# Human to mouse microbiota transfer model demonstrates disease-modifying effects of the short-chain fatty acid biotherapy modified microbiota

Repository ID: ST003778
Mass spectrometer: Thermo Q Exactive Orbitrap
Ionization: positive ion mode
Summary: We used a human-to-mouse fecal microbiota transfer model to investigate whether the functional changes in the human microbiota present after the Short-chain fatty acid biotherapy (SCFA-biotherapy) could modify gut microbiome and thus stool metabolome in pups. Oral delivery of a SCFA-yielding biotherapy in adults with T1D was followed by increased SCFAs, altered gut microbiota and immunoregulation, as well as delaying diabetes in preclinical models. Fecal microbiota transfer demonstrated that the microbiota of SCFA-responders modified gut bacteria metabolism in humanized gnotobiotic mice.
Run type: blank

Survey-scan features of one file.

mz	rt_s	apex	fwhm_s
212.135	1336	2.0e5	12
212.130	1338	2.3e5	9
212.062	1339	2.1e5	21
340.192	1340	7.7e4	12
166.051	1341	9.7e4	16
344.956	1346	9.0e4	146
100.112	1349	1.4e5	11
328.978	1350	8.2e4	130
212.129	1352	2.1e5	4
212.056	1352	1.4e5	4
212.068	1352	1.3e5	34
100.112	1358	1.2e5	20
212.134	1359	1.2e5	7
100.112	1375	1.3e5	52
215.674	1381	2.6e5	16
212.062	1381	2.0e5	20
122.547	1381	1.7e5	9
234.182	1381	1.4e5	179
192.616	1381	8.6e4	6
212.056	1382	2.0e5	15
88.075	1382	1.1e5	4
166.051	1385	1.1e5	23
212.129	1386	2.4e5	26
212.068	1389	1.6e5	25
88.076	1389	1.3e5	16
250.189	1390	8.5e4	78
300.706	1392	1.2e5	36
212.063	1395	2.3e5	15
212.079	1396	2.5e5	32
212.135	1398	1.5e5	15
204.124	1400	7.9e4	34
88.076	1404	1.3e5	7
175.120	1410	2.5e5	45
252.931	1411	7.7e4	14
212.068	1421	1.8e5	17
212.052	1425	1.2e5	13
212.112	1428	2.3e5	14
212.061	1428	1.9e5	6
212.015	1431	9.3e4	11
88.076	1432	1.4e5	32
